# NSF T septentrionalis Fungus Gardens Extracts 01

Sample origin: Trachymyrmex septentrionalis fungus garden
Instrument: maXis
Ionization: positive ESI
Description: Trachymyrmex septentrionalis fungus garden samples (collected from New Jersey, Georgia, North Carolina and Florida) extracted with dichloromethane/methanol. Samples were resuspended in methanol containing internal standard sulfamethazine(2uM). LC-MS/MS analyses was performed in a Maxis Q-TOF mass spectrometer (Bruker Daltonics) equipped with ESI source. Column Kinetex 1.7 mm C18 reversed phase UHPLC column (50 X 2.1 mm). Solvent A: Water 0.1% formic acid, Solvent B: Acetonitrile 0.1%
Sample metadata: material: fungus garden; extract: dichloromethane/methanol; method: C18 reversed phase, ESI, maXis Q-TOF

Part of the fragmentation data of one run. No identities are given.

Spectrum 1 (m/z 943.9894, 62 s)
[
441.9003 / 1549
523.0867 / 930
573.2281 / 895
598.4649 / 1153
610.0018 / 1273
659.7501 / 1428
668.4553 / 1910
702.3849 / 999
711.1117 / 1188
716.0335 / 1119
728.0546 / 1136
728.3907 / 1807
728.8287 / 1085
745.9778 / 1445
753.4525 / 1119
804.2461 / 1462
844.9332 / 1153
943.9925 / 10000
]

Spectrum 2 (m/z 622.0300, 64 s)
[
351.1531 / 1302
359.2247 / 1129
364.2784 / 1013
375.9823 / 1824
392.9901 / 1404
393.9421 / 984
395.0734 / 1057
402.9572 / 1071
411.9723 / 1115
415.9752 / 1476
440.5045 / 1115
475.9887 / 1172
506.9966 / 1404
519.2381 / 1071
540.0062 / 3140
558.0277 / 1332
564.1178 / 1172
622.0281 / 10000
]

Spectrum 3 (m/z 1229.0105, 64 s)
[
286.0941 / 2524
304.0622 / 1903
312.1037 / 2466
427.0777 / 1282
473.1006 / 2136
677.0737 / 1437
703.9195 / 1611
780.3887 / 1476
845.0189 / 1572
914.9081 / 1088
916.5052 / 1942
917.6323 / 1165
926.9615 / 1088
933.2682 / 1282
982.7905 / 1709
986.2496 / 1417
1005.0327 / 1107
1229.0138 / 10000
]

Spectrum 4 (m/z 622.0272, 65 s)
[
289.9536 / 1216
292.9186 / 708
368.0126 / 1216
392.9641 / 613
429.4094 / 698
436.9404 / 729
475.1995 / 740
479.0068 / 983
495.9936 / 719
496.1751 / 898
497.0513 / 888
502.0797 / 740
539.9970 / 1057
558.0521 / 602
572.9445 / 793
573.1982 / 962
602.0166 / 782
622.0283 / 10000
]

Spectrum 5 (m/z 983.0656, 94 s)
[
283.1187 / 588
327.2178 / 835
480.0047 / 629
542.8932 / 732
600.9135 / 660
634.0836 / 784
649.8729 / 753
664.6413 / 691
679.8809 / 907
692.7695 / 711
731.8397 / 742
735.9525 / 814
778.0244 / 763
922.0084 / 10000
922.3277 / 711
923.0006 / 1433
923.0379 / 2454
977.7014 / 649
]

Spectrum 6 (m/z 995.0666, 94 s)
[
383.0735 / 865
395.2243 / 1318
456.9478 / 959
486.0757 / 772
607.0468 / 932
648.9020 / 959
670.8773 / 999
676.7992 / 1145
763.4736 / 879
765.4257 / 1558
768.9142 / 772
792.1263 / 746
814.8270 / 972
816.7934 / 719
859.0320 / 1265
922.0100 / 10000
923.0080 / 999
923.0573 / 1012
]

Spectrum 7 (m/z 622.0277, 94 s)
[
296.1174 / 658
314.9083 / 949
329.9834 / 798
359.7332 / 1046
365.2761 / 712
391.9682 / 1078
394.9699 / 1057
412.8291 / 798
422.9014 / 669
440.9529 / 647
446.8618 / 831
456.9803 / 734
475.8549 / 766
477.9908 / 981
485.5557 / 669
509.0796 / 637
540.0067 / 2083
622.0312 / 10000
]

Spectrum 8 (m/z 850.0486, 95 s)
[
259.0146 / 610
325.1227 / 648
327.2312 / 1052
409.2553 / 554
449.9816 / 535
480.9296 / 676
483.1154 / 760
558.0648 / 591
568.8749 / 714
589.8852 / 601
603.8527 / 545
605.9554 / 638
675.9745 / 582
689.4152 / 676
772.9679 / 648
808.0012 / 10000
808.9970 / 1475
848.0270 / 695
]

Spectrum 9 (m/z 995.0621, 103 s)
[
255.1235 / 912
377.1263 / 924
425.1317 / 829
427.9988 / 829
437.0763 / 1362
471.0102 / 983
497.9836 / 1102
582.8417 / 758
641.8777 / 1102
686.2963 / 735
696.3853 / 1031
699.0005 / 1208
722.0112 / 829
765.4850 / 1185
922.0139 / 10000
922.1001 / 1055
923.0023 / 2311
924.0267 / 782
]

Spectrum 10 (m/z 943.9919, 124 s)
[
199.0537 / 921
369.1426 / 906
454.0434 / 950
520.0066 / 921
521.9092 / 762
536.7076 / 1857
587.8720 / 648
611.0684 / 1208
656.9269 / 1180
659.8677 / 676
664.0865 / 863
664.1698 / 849
692.8403 / 576
704.4796 / 604
759.8353 / 1281
825.9561 / 777
938.2979 / 561
943.9982 / 10000
]

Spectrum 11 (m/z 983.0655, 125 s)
[
262.0240 / 509
310.0081 / 670
549.0963 / 450
596.8378 / 602
623.1627 / 645
667.7566 / 483
668.7396 / 500
677.6658 / 500
685.0386 / 636
705.8897 / 653
751.3473 / 1018
922.0120 / 10000
922.0872 / 729
923.0223 / 2527
923.1208 / 975
925.0308 / 925
925.0897 / 645
943.9630 / 450
]

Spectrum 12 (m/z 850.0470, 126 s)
[
228.0913 / 693
235.0893 / 507
265.1497 / 898
308.1193 / 536
419.0020 / 908
429.8722 / 742
582.2238 / 595
592.9193 / 975
596.9757 / 507
614.4102 / 566
616.8141 / 761
668.9427 / 751
673.9683 / 683
676.0051 / 468
705.7535 / 654
760.8018 / 546
807.9947 / 10000
808.9869 / 1620
]

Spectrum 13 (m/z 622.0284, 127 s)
[
269.0819 / 495
277.1174 / 514
280.8841 / 688
333.0580 / 688
334.8661 / 495
335.1637 / 844
391.8929 / 945
393.8825 / 908
397.1798 / 596
419.9988 / 688
441.0103 / 624
444.1401 / 927
475.9929 / 1385
491.0874 / 633
540.0064 / 1220
558.0130 / 514
607.1209 / 587
622.0286 / 10000
]

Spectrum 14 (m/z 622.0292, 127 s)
[
292.9912 / 724
309.0205 / 609
312.9696 / 626
333.9548 / 708
337.1075 / 683
393.9730 / 568
395.9609 / 724
405.9185 / 617
413.9908 / 889
438.1086 / 593
478.0090 / 634
488.9487 / 930
519.0496 / 584
521.0237 / 708
540.0104 / 1951
541.0086 / 609
558.0197 / 675
622.0288 / 10000
]

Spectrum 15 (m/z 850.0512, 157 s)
[
259.0922 / 955
279.0974 / 845
301.0675 / 869
347.0150 / 796
383.2354 / 881
497.6608 / 1041
508.0035 / 783
568.4297 / 1261
568.9571 / 1089
571.5042 / 1248
626.1070 / 906
650.1606 / 771
718.6538 / 894
745.0389 / 881
808.0048 / 10000
809.0100 / 1151
810.0278 / 1616
847.9276 / 942
]

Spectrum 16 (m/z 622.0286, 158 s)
[
224.0802 / 1766
230.0731 / 1766
317.1384 / 1639
327.1132 / 2252
341.1500 / 1604
341.1884 / 1442
343.1754 / 1621
361.0224 / 1514
373.0803 / 1766
373.9586 / 1604
374.0367 / 2162
384.0535 / 1874
465.0770 / 1693
477.9763 / 2162
537.1077 / 2036
540.0154 / 2522
578.0052 / 1766
622.0282 / 10000
]

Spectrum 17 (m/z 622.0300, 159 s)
[
298.9843 / 998
308.0515 / 1134
310.1320 / 998
320.0566 / 1202
335.1042 / 1168
336.0663 / 1111
341.1642 / 1576
343.1671 / 1383
354.0107 / 1043
365.1334 / 1486
393.1183 / 986
393.9875 / 1213
414.9534 / 986
448.9310 / 1157
486.4831 / 1190
540.0027 / 1508
583.0038 / 1304
622.0253 / 10000
]

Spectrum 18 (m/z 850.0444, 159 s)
[
175.0354 / 850
238.9843 / 1024
345.1513 / 676
431.9528 / 740
488.1212 / 823
499.1888 / 795
502.6633 / 914
537.0515 / 731
573.6073 / 960
606.1495 / 1078
643.0396 / 685
648.0544 / 731
672.1770 / 841
675.0529 / 695
758.9951 / 676
792.2023 / 722
808.0023 / 10000
808.9964 / 2487
]

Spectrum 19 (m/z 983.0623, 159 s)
[
235.0896 / 1538
301.0699 / 1843
323.0520 / 1088
340.1296 / 1161
401.2249 / 1060
409.1810 / 1262
429.5211 / 1248
539.1838 / 1060
551.9617 / 1045
562.2462 / 972
640.9296 / 1161
644.6806 / 1669
649.0003 / 972
761.0593 / 1045
771.1170 / 1495
779.5726 / 1205
922.0182 / 10000
923.0157 / 1350
]

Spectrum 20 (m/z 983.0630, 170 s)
[
257.0135 / 1620
281.0519 / 2030
305.1315 / 1489
307.1180 / 1713
386.0730 / 1471
417.0802 / 1471
419.2121 / 2197
443.1259 / 1453
472.1354 / 2141
547.1274 / 1415
605.2148 / 1509
619.0981 / 1602
692.0050 / 2532
717.9979 / 1787
774.8262 / 2012
851.3137 / 1769
922.0198 / 10000
923.0094 / 7041
]

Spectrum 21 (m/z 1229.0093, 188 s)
[
445.2027 / 890
457.2265 / 878
601.1598 / 1063
756.9752 / 1014
791.0511 / 1075
826.9271 / 1421
840.4636 / 1285
861.1886 / 1026
862.9120 / 1063
864.5287 / 1187
874.5781 / 927
969.8093 / 1459
982.5963 / 1174
992.6317 / 939
1046.9717 / 890
1086.2174 / 1322
1220.2515 / 890
1229.0239 / 10000
]

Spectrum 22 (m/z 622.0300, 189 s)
[
236.0936 / 1129
259.0366 / 1028
303.0533 / 1041
303.0853 / 1129
310.0648 / 1205
334.0408 / 1421
340.0259 / 1142
368.0874 / 1270
380.1331 / 1205
404.1456 / 1091
430.0300 / 1091
450.6670 / 1129
453.1010 / 1320
455.2664 / 1409
457.1465 / 1409
540.0081 / 1231
562.2244 / 1104
622.0287 / 10000
]

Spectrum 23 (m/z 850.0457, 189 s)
[
213.1600 / 1141
271.0545 / 1375
275.1505 / 1438
313.0670 / 1406
360.0914 / 1282
417.0872 / 1094
459.2661 / 1078
478.1759 / 1172
483.9775 / 1907
485.1051 / 1141
525.0258 / 1360
583.0477 / 1328
680.9322 / 1156
692.1264 / 1781
701.1035 / 1312
776.0245 / 1344
807.9988 / 10000
808.9799 / 2422
]

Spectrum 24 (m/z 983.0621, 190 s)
[
339.1348 / 2500
399.0960 / 2112
441.0896 / 1589
578.9574 / 1938
587.0461 / 1860
605.2044 / 1473
609.8604 / 1473
628.1189 / 1550
631.5825 / 1511
651.6348 / 1531
713.2521 / 1860
775.3444 / 1531
775.9357 / 2267
786.0345 / 1531
922.0258 / 10000
922.9937 / 2888
945.4202 / 1570
964.2765 / 1511
]

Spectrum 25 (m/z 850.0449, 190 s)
[
265.1380 / 1246
312.0922 / 959
346.2194 / 992
443.1528 / 1003
451.1106 / 1433
456.0892 / 926
523.6437 / 871
547.0045 / 893
569.6323 / 871
590.1364 / 904
620.2040 / 904
635.5905 / 871
653.2432 / 1169
725.8284 / 959
770.2007 / 849
788.9890 / 1125
807.9982 / 10000
808.9940 / 3760
]

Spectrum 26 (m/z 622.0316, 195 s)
[
224.0947 / 1409
268.9938 / 1223
281.0453 / 1647
283.0862 / 1494
326.0705 / 1952
339.1599 / 1681
350.0750 / 1460
368.9684 / 1443
395.0219 / 1460
423.9153 / 1664
432.1746 / 1595
476.1749 / 1223
477.9814 / 1562
491.0469 / 1782
540.0101 / 3328
557.2620 / 1359
574.0876 / 1545
622.0305 / 10000
]

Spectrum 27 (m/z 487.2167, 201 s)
[
258.0677 / 828
276.1670 / 849
294.0595 / 944
295.1241 / 797
323.1735 / 901
338.0643 / 891
343.2101 / 828
348.0883 / 818
348.9847 / 985
356.0782 / 1132
359.1551 / 944
372.9888 / 1080
378.0553 / 797
385.1526 / 1237
392.3049 / 985
467.1555 / 975
485.2781 / 1730
487.2114 / 10000
]

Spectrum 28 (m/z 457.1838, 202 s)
[
198.0086 / 5902
227.0696 / 6476
235.0225 / 6313
235.1252 / 9427
257.0405 / 10000
270.1932 / 7541
288.9369 / 8768
292.0197 / 5984
320.0999 / 5821
351.0447 / 7459
354.0417 / 6232
376.2764 / 8691
398.1795 / 7955
420.9830 / 7134
432.1001 / 6476
439.0841 / 7297
455.2125 / 5821
455.2464 / 6476
]

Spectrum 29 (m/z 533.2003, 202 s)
[
187.0785 / 1899
198.1393 / 1147
203.1481 / 1121
217.1167 / 1543
223.0580 / 1201
229.1128 / 1531
235.1339 / 1227
269.1535 / 1214
297.0255 / 1333
306.0268 / 1333
312.1306 / 1438
314.0630 / 1399
349.1794 / 1187
413.0630 / 1306
418.1240 / 1147
515.1967 / 1940
531.2618 / 1583
533.2001 / 10000
]

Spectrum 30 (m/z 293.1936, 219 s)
[
183.1451 / 4131
185.0964 / 4131
188.0366 / 2328
192.0285 / 2000
200.0651 / 2328
209.0808 / 3738
211.0574 / 2394
212.1065 / 1935
217.1929 / 2491
220.1106 / 2229
227.9852 / 3345
230.1064 / 10000
231.1120 / 3181
233.1139 / 1902
240.1070 / 2394
248.1152 / 5146
274.1223 / 2164
291.1234 / 2197
]
